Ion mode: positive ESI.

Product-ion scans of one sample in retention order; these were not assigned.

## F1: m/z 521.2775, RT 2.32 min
226.9451[329],229.1228[189],246.9416[250],248.9471[177],258.9607[183],267.1738[183],270.3144[299],274.7939[183],288.9124[219],292.8311[189],294.9200[201],308.8267[183],310.9178[183],330.8398[274],356.9058[195],385.2981[665],385.3142[1000],386.1857[189],386.3048[323],440.0661[207],452.9059[189],453.2912[408],453.3147[183],453.4646[207],464.2496[189],482.8604[195],493.3174[195],521.2819[561]

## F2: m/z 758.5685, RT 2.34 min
226.9483[7],301.2169[7],415.2222[7],439.2261[15],478.3163[5],478.3206[8],478.3307[6],496.3329[7],497.3529[7],498.3782[5],502.3289[6],504.2483[11],575.4983[8],758.5730[1000]

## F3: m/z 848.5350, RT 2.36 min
226.9529[290],226.9776[73],242.9247[76],355.0691[68],465.2314[64],487.8835[69],560.5065[56],575.5060[371],576.4961[97],576.5197[122],597.4568[107],597.4851[799],598.4865[254],708.8346[64],721.4790[446],721.5318[58],722.4754[306],760.4694[146],760.4986[89],761.4843[127],764.7546[62],780.5494[703],781.5505[387],782.5568[78],783.5833[70],828.4812[64],845.6375[94],848.5397[1000]

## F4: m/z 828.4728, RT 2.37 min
216.9329[117],218.0292[61],226.9558[442],226.9785[98],232.8901[95],242.9265[142],281.9095[81],288.9243[96],301.2291[85],430.9099[85],439.2350[107],504.2469[205],509.7795[64],546.8260[64],566.8862[98],634.1432[69],711.8360[74],714.8653[61],745.4742[85],760.4821[1000],761.4849[415],761.5018[364],761.6804[81],762.4993[217],781.5262[102],809.3998[61],826.6082[83],828.4736[616]

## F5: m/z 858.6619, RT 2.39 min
208.9863[70],226.9508[422],226.9776[91],238.9644[96],242.9263[96],255.9934[74],357.9158[72],424.8955[115],476.9028[70],490.8639[65],575.4960[101],580.4337[77],599.5054[84],615.7489[77],722.4783[63],742.3049[69],751.7272[76],760.4944[182],786.2903[63],792.5964[101],804.5620[69],832.0417[67],840.6502[1000],840.6976[99],841.6582[767],841.7438[105],842.6796[134],858.6559[853]

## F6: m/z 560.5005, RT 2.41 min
200.9545[136],226.9494[194],226.9654[158],232.9247[58],236.9863[53],246.9450[51],252.0677[55],260.2111[53],263.2350[55],272.9460[119],284.9528[75],288.9244[406],289.9214[82],314.9284[55],329.9269[68],356.9147[109],378.9493[70],380.9240[85],422.1816[55],424.8927[164],427.8781[65],447.8891[73],453.7880[94],459.8370[56],479.1865[72],479.9015[72],533.8705[92],560.5030[1000]

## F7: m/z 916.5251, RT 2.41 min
226.9528[1000],242.9236[314],253.9513[151],267.9262[97],288.9218[163],294.9341[109],362.9214[241],503.3346[126],575.4948[139],575.5125[124],597.4877[219],597.5123[226],598.4874[175],601.5101[124],607.9100[102],721.4811[304],721.4977[309],722.4755[100],760.4902[92],760.5052[105],780.5411[494],780.5511[649],780.5565[348],782.5648[136],787.5177[122],848.5624[165],862.9550[95],916.5355[584]

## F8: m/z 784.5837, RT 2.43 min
226.9512[34],439.2199[7],502.3328[11],504.3421[7],520.3284[8],520.3370[12],520.3429[9],576.4971[9],599.4956[8],781.5421[11],781.5652[17],782.5706[322],782.6344[15],782.6812[7],782.7126[8],782.9870[7],784.5869[1000]

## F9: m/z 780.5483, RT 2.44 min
206.0402[45],220.9379[57],226.9500[450],232.9045[53],239.2304[62],242.9267[52],270.9604[52],340.9550[55],362.9259[58],366.8927[54],443.8739[55],466.2330[52],498.9058[64],502.3331[125],520.3342[98],573.8138[51],575.5084[202],576.5074[226],578.8034[50],597.4915[147],598.4905[111],602.5178[54],721.4537[48],721.4883[98],778.5264[45],778.5506[59],778.5807[74],780.5572[1000]

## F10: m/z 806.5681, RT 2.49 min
226.9492[435],242.9279[89],256.9654[55],263.2340[48],288.9232[66],300.9406[55],415.3101[115],443.8507[53],465.2346[85],470.8553[50],599.5036[54],601.5162[371],601.5454[55],601.5739[60],602.5145[117],602.5295[56],621.4795[77],623.5031[393],624.5000[141],624.5206[97],671.8091[49],740.7968[50],747.5001[59],748.5224[56],763.7578[54],804.5433[258],804.5652[221],806.5660[1000]

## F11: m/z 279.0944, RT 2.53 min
196.9599[18],199.0298[42],201.0465[228],201.0868[29],201.1259[28],201.2106[16],202.0126[19],202.0518[28],202.9959[49],205.0175[28],218.9751[22],219.0611[94],220.0637[27],220.0796[31],220.9350[83],220.9548[18],232.0960[22],233.0882[17],236.0423[24],236.0611[21],236.9204[31],237.9087[19],238.9795[19],242.0753[24],248.1680[35],251.9122[17],261.2246[17],279.0939[1000]

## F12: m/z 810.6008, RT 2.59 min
226.9516[141],242.9292[28],267.9293[23],271.2049[20],288.9046[27],288.9173[24],288.9220[34],288.9566[23],356.9212[27],362.9319[38],379.3394[52],380.3421[28],397.3508[26],415.2890[91],416.3032[34],417.3171[26],419.3289[626],419.3934[30],571.1404[21],603.5400[26],608.8938[22],648.7984[23],682.8448[24],722.3546[23],730.7918[23],767.4091[23],808.5699[25],810.6031[1000]

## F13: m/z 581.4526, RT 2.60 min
209.1124[47],226.9544[204],264.2692[50],267.9278[95],279.2220[54],282.2780[38],300.2880[86],301.2144[1000],301.2376[137],301.2528[72],302.2146[83],303.2260[333],303.2527[61],304.2309[77],310.9247[49],330.8442[77],346.3472[47],371.2346[42],390.8990[49],463.1948[38],478.7955[41],548.5512[65],564.5186[55],565.5453[56],566.5489[126],566.5663[92],579.6711[40],581.4609[503]

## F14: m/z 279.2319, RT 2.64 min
195.1359[120],196.9191[129],201.0480[1000],201.7821[62],202.0561[120],203.0016[112],205.0088[147],209.1523[107],211.0851[129],213.0066[116],215.0108[98],216.0716[67],218.9932[58],219.0567[808],220.0819[98],222.8658[129],223.1695[254],229.1413[152],233.0742[125],234.0826[103],237.9346[134],241.0047[143],248.9085[129],250.1684[120],250.1805[94],250.2458[120],259.1677[94],263.0686[138]

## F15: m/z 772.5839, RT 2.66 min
200.9555[14],220.9321[8],226.9507[81],227.9750[8],253.0750[9],269.1944[7],284.9864[8],288.9237[10],294.9384[12],344.9339[8],346.9504[9],398.8628[11],406.4037[8],436.8512[9],449.3127[8],469.9435[8],491.8672[10],492.3645[11],510.3429[12],510.3566[16],574.8230[8],594.0242[8],604.8002[10],636.8011[12],693.1279[8],730.2358[10],732.1633[8],772.5865[1000]

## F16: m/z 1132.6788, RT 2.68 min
198.9551[33],226.9500[152],248.0856[35],294.9384[30],353.0238[21],359.9494[22],362.9231[31],365.9389[21],377.3223[40],398.9117[21],422.8834[21],469.9933[22],565.4184[23],616.2305[22],706.6465[45],708.6722[22],771.1710[25],830.6020[24],983.1707[30],1014.7130[22],1026.6658[25],1035.7452[22],1044.0286[22],1049.6501[27],1074.8405[23],1115.4369[27],1130.6422[28],1132.6926[1000]

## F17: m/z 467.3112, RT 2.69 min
194.9349[170],198.9586[118],215.1950[107],226.9488[148],237.2245[118],252.0119[118],262.9210[299],274.1270[129],279.2297[111],283.1743[1000],284.1804[244],286.8683[114],288.9225[207],288.9774[111],321.0538[103],330.9109[199],348.9371[103],355.8683[107],357.0070[114],357.8058[111],372.2117[114],381.2261[125],381.8839[114],385.1847[111],401.1590[118],452.3408[118],453.6832[118],467.3129[343]

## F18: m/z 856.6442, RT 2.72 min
226.9534[625],242.9312[77],278.2151[79],287.9687[97],315.2190[87],362.9270[181],369.0466[79],381.9049[77],395.8723[82],428.9280[99],465.2166[77],467.0443[79],468.8060[77],471.3391[82],480.2583[117],481.1465[77],560.9392[84],651.8043[92],686.8069[109],746.1848[87],746.6072[79],762.6796[92],803.0062[104],812.7657[87],813.8135[89],816.2783[87],831.7064[89],856.6522[1000]

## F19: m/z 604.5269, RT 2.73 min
198.9584[345],226.9518[785],226.9868[180],243.1770[185],244.1974[180],244.8988[170],246.9450[325],262.9254[225],263.0984[175],288.9255[390],303.9277[285],306.8994[215],307.7950[210],319.2199[230],332.9711[235],336.9495[365],358.9273[170],398.8922[535],424.8925[320],448.8800[220],467.2495[215],468.3951[205],498.8888[175],536.8576[220],541.8347[175],550.8908[195],587.5326[185],604.5245[1000]

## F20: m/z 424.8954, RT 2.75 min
220.9339[893],220.9639[113],225.1294[78],226.9555[121],226.9753[86],227.1436[96],232.9200[75],239.1357[158],239.1499[734],239.1831[78],240.1586[153],247.0090[80],264.1374[80],272.9446[129],277.2125[78],288.9199[1000],299.9838[80],316.8873[80],317.1680[72],331.9178[244],336.1654[91],337.8769[80],359.1768[75],376.9729[80],379.8376[80],383.8069[91],404.8868[75],423.1667[89]

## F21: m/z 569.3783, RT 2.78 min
201.1151[135],226.9518[1000],227.9519[155],231.1129[131],244.9001[206],248.8964[127],248.9230[175],278.8972[198],283.9408[127],288.9221[349],296.9372[131],314.9283[175],316.9657[234],322.8638[194],362.9315[179],371.2280[540],376.9192[167],384.8647[187],402.9227[218],456.8973[175],475.8403[139],479.8848[151],485.8894[135],487.8924[131],498.8512[147],523.8247[147],566.9483[135],569.3774[920]

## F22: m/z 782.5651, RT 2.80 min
216.9221[220],220.9321[165],226.9525[1000],226.9830[193],236.1552[130],313.0595[205],321.0233[169],424.9322[161],443.8695[169],461.8088[130],477.9150[134],498.9059[158],499.3095[130],502.3315[146],509.1542[146],535.8866[177],560.7776[169],560.8085[138],568.8599[158],609.0543[134],636.7595[134],638.7427[138],667.8271[177],709.7157[146],711.7643[177],720.5455[134],780.4363[197],780.5807[161]

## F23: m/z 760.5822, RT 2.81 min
198.9543[48],204.0302[48],216.9224[103],226.9521[593],232.8994[78],242.9249[74],247.9469[63],262.9743[48],264.9490[49],273.2254[51],300.0593[49],320.8646[48],324.8998[52],372.9399[63],399.8999[49],406.3327[54],525.9030[78],564.8220[88],577.5241[68],596.8690[57],646.2159[61],681.2975[66],701.7875[60],724.4215[57],727.1475[49],757.6823[52],758.5756[667],760.5900[1000]

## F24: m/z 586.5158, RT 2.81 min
197.1275[40],198.9596[46],226.9492[145],226.9706[44],226.9812[50],238.1137[39],288.9254[50],306.2812[1000],307.2825[210],311.0110[50],324.2890[197],325.2914[136],331.9155[39],342.8710[64],359.8908[44],362.8765[42],371.2210[42],395.2755[39],402.8939[45],406.9656[52],451.0687[40],472.8794[68],492.9917[45],495.8436[50],513.3840[39],516.7574[40],584.5054[76],586.5132[66]

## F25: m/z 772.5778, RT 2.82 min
198.9513[95],203.0976[72],214.9264[111],218.9185[109],226.9510[691],227.0292[113],232.8990[109],242.1135[74],253.2528[70],447.8946[93],451.8926[136],461.2065[243],461.2399[93],493.2747[109],498.8621[91],498.9031[173],518.9084[105],556.7982[78],570.8990[78],580.8690[74],590.8657[76],625.0438[91],655.7895[89],669.8190[76],691.8348[74],712.4078[72],717.3193[76],772.5886[1000]

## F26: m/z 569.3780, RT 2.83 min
198.9562[165],226.9498[744],226.9706[83],242.9264[183],270.9554[83],286.9370[103],288.9229[293],299.9361[83],334.9243[90],335.9172[120],360.1871[93],362.9200[198],365.0083[83],371.2276[358],372.2283[108],372.2421[95],373.2550[85],389.9100[133],425.8192[128],426.7801[83],430.9076[103],461.8286[93],464.9305[85],474.8511[103],481.8419[90],522.9035[103],528.8064[113],569.3825[1000]

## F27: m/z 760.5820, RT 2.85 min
199.9586[72],218.0813[53],220.9309[60],226.9503[484],232.8953[72],246.9483[72],253.9516[68],288.9217[110],298.9760[76],312.9916[60],350.9690[74],420.8837[68],429.2504[63],430.9171[90],474.2809[61],498.9539[80],503.9518[76],537.8015[53],541.8797[55],596.7458[61],702.5096[58],708.8917[68],715.9204[101],729.6430[58],747.9129[60],758.5621[272],758.5817[341],760.5898[1000]

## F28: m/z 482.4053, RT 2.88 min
203.0649[85],218.9195[108],221.1483[131],226.9407[116],226.9522[188],238.9086[73],278.9126[80],283.1752[1000],284.1808[85],284.9914[95],285.1803[85],288.9264[141],306.9694[80],311.0339[88],327.1332[78],336.8619[75],346.9298[131],347.8645[113],380.9005[73],395.4004[83],412.8076[113],413.3437[103],427.2515[95],428.3945[73],439.8736[75],455.0243[73],456.8900[85],465.3779[128]

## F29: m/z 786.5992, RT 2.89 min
198.9617[12],216.9187[9],226.9545[56],242.9258[15],243.9367[9],244.9512[11],374.2733[11],400.9114[12],406.8822[11],424.9050[10],439.2271[14],465.2200[9],476.8478[10],502.3360[11],504.2525[15],523.1912[11],524.3539[13],524.3697[11],538.8528[9],540.8000[8],603.5248[10],618.3347[12],648.8745[9],711.0724[8],745.5032[9],783.5613[41],784.5864[66],786.6029[1000]

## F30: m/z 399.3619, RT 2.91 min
203.1804[133],213.1624[159],214.1677[110],215.1805[137],217.1609[177],219.1718[112],227.1844[102],231.1715[173],241.1949[135],243.2150[110],245.1864[110],259.2047[137],262.9182[287],262.9325[104],283.2467[104],297.2653[155],303.9246[100],311.2803[120],312.2752[159],339.3067[122],380.3313[106],381.3548[984],381.3719[337],381.4060[118],382.3436[130],382.3573[209],397.3540[125],399.3612[1000]

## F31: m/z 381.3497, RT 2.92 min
194.8730[94],195.1213[266],197.1232[94],208.8780[101],213.1720[104],214.1722[94],218.8680[224],229.1947[94],240.1476[146],241.1973[120],244.9941[156],246.9444[110],247.2449[136],255.2098[198],257.2442[97],268.8404[97],268.9433[120],271.8961[114],279.0021[110],286.9227[286],295.9305[101],310.8315[114],312.9456[114],333.0475[279],333.0661[136],337.9771[169],379.3408[328],381.3510[1000]

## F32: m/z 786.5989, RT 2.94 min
226.9541[20],288.9196[5],504.2411[10],506.3671[6],524.3722[23],603.5413[5],784.5762[7],786.6043[1000]

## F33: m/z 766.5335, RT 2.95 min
198.9479[56],198.9587[60],226.9529[459],231.2061[56],242.9237[81],244.9444[67],256.9589[93],263.2413[101],272.9399[70],294.9179[82],362.9274[73],383.0096[57],413.3294[68],414.9001[74],465.2464[59],489.0699[57],550.9073[64],603.5205[256],603.5361[326],604.5300[118],604.5784[67],617.1392[67],625.5309[188],626.5159[143],626.5320[130],719.7116[60],723.4814[76],766.5383[1000]

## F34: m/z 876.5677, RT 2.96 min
226.9526[646],373.8990[98],413.3341[93],465.2348[80],477.8918[80],603.5283[243],603.5609[74],604.0053[87],604.5933[78],625.5160[439],626.5164[259],626.6063[74],627.5237[96],720.6524[117],738.8517[72],749.5139[526],749.5515[215],750.5062[226],750.5466[80],751.5194[81],788.5232[111],808.5754[678],809.5820[515],809.6287[85],810.5605[89],810.5808[161],810.6049[172],876.5718[1000]

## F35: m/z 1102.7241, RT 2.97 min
200.9914[28],226.9527[175],226.9784[36],242.9288[46],294.9334[38],680.6599[1000],681.6135[49],681.6593[420],681.6935[82],682.6725[111],698.6704[31],727.7568[38],749.4958[38],777.7146[32],788.5107[59],789.5167[36],789.5391[33],791.0048[30],808.5786[112],940.6401[52],940.6603[73],940.6842[121],941.6655[59],941.7130[45],943.6930[31],1056.2020[31],1063.2986[28],1102.7324[59]

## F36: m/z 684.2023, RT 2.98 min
220.9363[87],221.0818[85],225.0431[308],226.9536[155],239.0953[446],239.0983[340],266.9966[90],285.0109[317],299.0611[265],341.0160[75],355.0726[199],356.0700[120],359.0301[625],359.0693[103],360.0252[157],360.0392[125],361.0228[172],400.9834[71],419.0006[95],429.0879[647],430.0934[332],431.0915[190],495.2632[117],496.2753[150],552.3358[72],664.4555[184],665.4727[77],684.2017[1000]

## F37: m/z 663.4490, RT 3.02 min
200.9501[126],226.9523[766],262.9297[112],298.9561[115],323.1556[119],347.8413[150],378.8954[115],383.1490[409],389.2030[115],407.8895[112],419.9647[119],437.9398[112],439.2078[518],440.2244[150],479.9037[122],495.2646[573],495.2950[182],496.2873[171],512.7911[112],525.0693[122],528.8707[140],562.7681[119],587.4066[112],587.9001[119],602.8820[115],607.3865[224],608.4028[164],663.4548[1000]

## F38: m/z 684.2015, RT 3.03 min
221.0861[80],223.0642[57],225.0440[274],226.9550[104],239.0936[385],241.0886[57],266.9984[91],285.0088[271],287.0096[59],295.1056[75],299.0625[230],300.0593[65],341.0195[129],355.0692[230],356.0722[100],356.0772[82],357.0638[85],359.0310[560],360.0303[185],361.0253[149],418.9979[119],429.0905[585],430.0876[348],431.0899[133],496.2691[139],664.4447[85],664.4671[84],684.2039[1000]

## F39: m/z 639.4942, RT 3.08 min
200.9533[17],220.9379[23],220.9434[23],226.9510[21],256.9628[23],270.9776[13],288.9187[17],333.0042[11],337.2834[20],360.2453[10],369.9514[10],370.8980[11],371.0728[12],403.9449[11],407.8216[11],417.8805[10],420.8822[12],457.8604[15],457.9267[15],469.9156[15],483.8569[10],503.1927[10],509.7314[10],512.8961[10],524.8574[17],524.8633[13],601.5145[21],639.4963[1000]

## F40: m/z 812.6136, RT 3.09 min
198.9568[55],209.0694[46],226.9530[149],242.9296[65],267.9236[43],268.0253[28],268.9098[38],402.9120[38],408.9167[28],430.8420[35],443.9230[36],482.9044[28],498.8775[41],503.3523[32],603.5286[31],605.5461[33],632.8303[31],657.7073[30],666.8313[28],706.6870[32],764.0248[31],783.5731[30],809.5626[43],809.5878[97],809.6340[28],810.5894[78],810.6131[38],812.6130[1000]

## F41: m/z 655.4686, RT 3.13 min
200.9545[12],202.0083[6],218.0429[7],220.9312[8],226.9581[33],246.9451[8],247.9431[15],254.1184[6],262.9119[7],288.9242[11],321.9268[7],329.9329[6],338.9471[6],346.8956[6],357.1460[7],373.2995[6],380.9319[9],398.8354[6],428.2647[7],459.9620[6],466.7699[7],472.8885[7],503.1882[6],519.7756[6],529.2202[6],580.8470[7],637.3028[12],655.4706[1000]

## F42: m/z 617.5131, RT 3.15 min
194.9338[235],198.9548[419],205.0702[224],213.1497[184],220.9334[402],226.9511[1000],226.9632[458],242.9215[279],243.9391[184],261.2272[285],288.9099[279],288.9258[302],335.2596[190],338.9301[196],344.9908[218],355.9262[218],415.8801[190],416.2575[218],437.8726[184],460.8522[190],469.7114[201],541.8634[184],583.0553[196],590.2855[212],598.4624[190],600.4932[296],617.5061[966],617.5209[849]

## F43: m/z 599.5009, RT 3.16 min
200.9512[233],216.9262[173],226.9530[1000],244.8992[129],256.9110[121],262.9272[103],274.9477[114],280.9579[160],282.2744[98],299.2609[346],301.8694[106],329.2435[134],330.9136[124],337.2742[323],346.9584[96],374.9100[90],390.9233[88],394.8720[199],398.8842[127],409.8521[101],465.2201[134],465.8575[90],465.8889[124],474.8446[103],537.8513[96],561.4996[181],563.5103[142],599.4959[318]

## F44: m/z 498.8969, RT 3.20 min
195.1317[60],208.9466[62],226.9524[1000],242.9253[74],244.1807[64],251.9512[60],253.9574[90],268.8856[56],268.9007[58],275.2713[64],283.1741[160],285.1881[58],294.9123[62],294.9385[56],302.9261[58],321.0814[78],330.8428[56],331.9268[140],335.9101[62],347.9200[62],361.0593[58],362.9222[92],370.8811[84],399.9098[76],435.3297[58],445.9038[96],451.9094[78],496.7679[62]

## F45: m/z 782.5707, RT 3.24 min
200.9522[205],226.9338[174],226.9524[1000],226.9703[152],236.9016[127],242.9212[186],244.1687[102],272.8989[146],284.9639[146],301.2101[143],311.1308[174],362.9304[158],372.8880[158],376.8861[121],430.8950[109],430.9137[106],556.6910[109],600.8411[115],639.5324[109],644.8276[115],644.8455[140],685.8125[121],697.3896[115],728.9568[112],737.8326[115],764.9940[109],780.5697[351],780.7985[109]

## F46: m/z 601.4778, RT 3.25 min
194.9381[251],194.9548[246],213.1407[205],220.9406[304],220.9455[462],221.1324[240],226.9523[1000],226.9807[275],240.9787[216],242.9241[257],254.9708[211],262.9137[327],263.9136[257],288.9253[643],288.9801[199],293.8643[351],306.2818[287],308.2899[234],328.9054[275],398.9018[883],415.2609[310],462.8732[216],482.7934[211],482.8577[287],499.8445[205],505.8679[211],588.9268[251],601.4838[977]

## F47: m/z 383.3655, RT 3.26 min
204.9541[182],208.1419[159],216.0312[165],219.2063[153],234.2490[200],238.2489[194],245.0186[235],245.1217[177],246.9899[388],248.8700[194],249.1816[153],256.8564[153],266.8838[177],270.9555[159],275.9957[171],284.0415[153],312.9565[159],315.3251[182],319.2243[247],333.0210[165],333.0511[635],335.0480[241],336.9716[165],338.3471[229],339.3446[165],341.9496[212],364.3244[171],383.3669[1000]

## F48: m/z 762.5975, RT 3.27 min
204.9509[21],216.9185[26],226.9539[200],242.9225[20],288.9173[20],335.9354[21],354.8643[20],444.8391[21],445.7648[21],474.3677[24],541.9124[26],559.6594[22],575.5075[32],579.6449[20],600.5065[45],600.5414[21],629.8503[23],637.8991[20],645.5614[43],645.5775[56],646.5839[55],646.6023[52],652.8435[21],697.0026[20],760.2298[21],760.5663[24],760.6013[34],762.6035[1000]

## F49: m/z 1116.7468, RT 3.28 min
226.9501[106],677.6651[23],694.6743[1000],694.7264[99],694.7660[22],694.7919[30],695.6284[22],695.6757[473],696.6838[103],734.6661[20],954.6981[141],955.7109[72],955.7369[28],956.7057[26],1116.7424[82]

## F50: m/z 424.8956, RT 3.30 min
195.1253[96],201.0283[116],220.9335[332],220.9380[488],220.9427[359],226.9638[96],235.1848[96],238.9429[150],238.9559[103],239.1483[1000],241.1451[126],288.9240[538],288.9776[120],290.9352[93],292.8444[93],301.2075[116],304.9464[110],313.9173[186],324.8917[100],327.2025[93],328.9188[126],331.9198[156],337.8836[126],341.3158[96],355.1729[106],369.3027[110],385.1277[100],409.4121[96]

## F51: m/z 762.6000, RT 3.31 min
218.9208[6],226.9561[54],255.1371[6],266.1236[6],272.8992[8],288.8606[6],294.9409[26],317.9442[6],348.8543[6],350.9446[6],362.9286[16],467.0445[9],471.0181[7],510.3602[7],536.8220[7],572.7515[8],576.4797[9],599.4990[9],601.5034[11],628.8674[7],645.6014[7],655.2405[6],663.8068[6],735.6717[7],762.6003[1000]
